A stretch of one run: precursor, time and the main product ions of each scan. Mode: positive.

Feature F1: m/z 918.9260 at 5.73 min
134.0126 75
142.9311 100
162.0496 76
203.0460 76
218.0898 79
322.2302 96
344.9925 78
373.1750 93
375.9528 75
455.1118 93
527.8250 85
664.7280 82
681.7332 90
886.0872 76

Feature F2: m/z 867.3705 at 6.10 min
313.1819 3
352.2758 4
426.8268 3
434.6780 3
437.1957 6
452.4792 3
452.6695 4
453.1665 100
453.3126 3
454.1697 40
455.1693 20
455.4694 3
456.1628 5
457.1839 4

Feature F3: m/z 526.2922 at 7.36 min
83.0820 15
124.9937 21
138.0541 14
149.0196 14
167.9769 21
176.0242 15
184.0727 100
185.0781 14
329.2521 18
465.2314 35
466.2299 34
506.3829 17
510.5825 14
524.3776 14

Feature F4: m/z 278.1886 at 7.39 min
91.0505 6
105.0675 6
121.0259 11
127.0231 5
128.9617 6
133.0985 6
149.0219 100
150.0210 11
152.1983 6
177.0833 5
191.0843 5
257.1327 7
261.1295 5
278.1886 8

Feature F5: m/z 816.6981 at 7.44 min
132.9818 9
135.1061 9
144.0722 9
184.0713 100
185.0772 13
427.2254 8
451.8664 9
477.1418 10
478.3583 9
601.1113 8
633.5936 10
638.8133 10
677.6386 9
761.5668 9

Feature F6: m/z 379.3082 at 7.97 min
86.0932 13
108.0761 12
140.1455 12
181.0871 11
182.0822 19
222.0597 11
264.2633 12
279.1860 12
280.0935 11
296.1501 11
321.2383 17
331.2138 11
377.2538 11
379.3093 100

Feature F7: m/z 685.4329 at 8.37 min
174.1407 9
184.0747 11
216.1217 9
311.2564 9
317.6544 9
353.2632 100
354.2678 40
355.2711 14
434.2629 11
458.9371 9
467.3176 9
491.0886 9
547.4771 11
685.4319 49

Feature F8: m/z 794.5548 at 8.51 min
109.0980 16
140.0644 38
140.1574 18
165.0857 16
184.0715 100
185.0752 18
198.9798 17
339.2943 19
495.3954 45
605.5547 52
606.5523 37
617.5118 32
635.5276 21
791.5473 18

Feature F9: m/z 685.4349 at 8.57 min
104.1020 12
166.1013 14
184.0695 19
195.0067 12
211.0931 15
213.1081 12
270.0974 15
274.2130 12
498.2965 13
547.4598 12
549.5241 11
609.3943 16
682.3999 12
685.4358 100

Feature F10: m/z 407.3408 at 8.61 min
108.0781 6
166.0575 6
183.0828 10
184.0728 13
185.0759 6
201.1332 5
262.2591 6
264.2612 11
265.2737 6
269.0860 6
296.7353 6
405.2091 6
405.3532 6
407.3404 100

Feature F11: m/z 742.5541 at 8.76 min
164.0067 17
184.0716 100
265.2536 9
267.2690 9
306.2704 9
308.2861 11
310.3145 9
341.3013 9
599.5656 8
603.5334 75
604.5381 23
605.5468 54
606.5484 10
683.4915 9

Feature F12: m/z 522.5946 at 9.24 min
89.0547 10
151.0112 9
164.0883 11
167.0375 9
184.0766 8
196.1852 8
199.9312 9
203.8942 8
213.0584 8
227.1929 8
295.2202 8
381.3146 8
494.3453 8
522.5923 100

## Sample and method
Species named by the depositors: Homo sapiens
Instrument: maXis
Preparation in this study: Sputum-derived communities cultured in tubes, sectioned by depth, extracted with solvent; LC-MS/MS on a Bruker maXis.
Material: sputum culture section
Treatment: tobramycin
Project: 3D WinCF Tubes
Keywords: cystic fibrosis
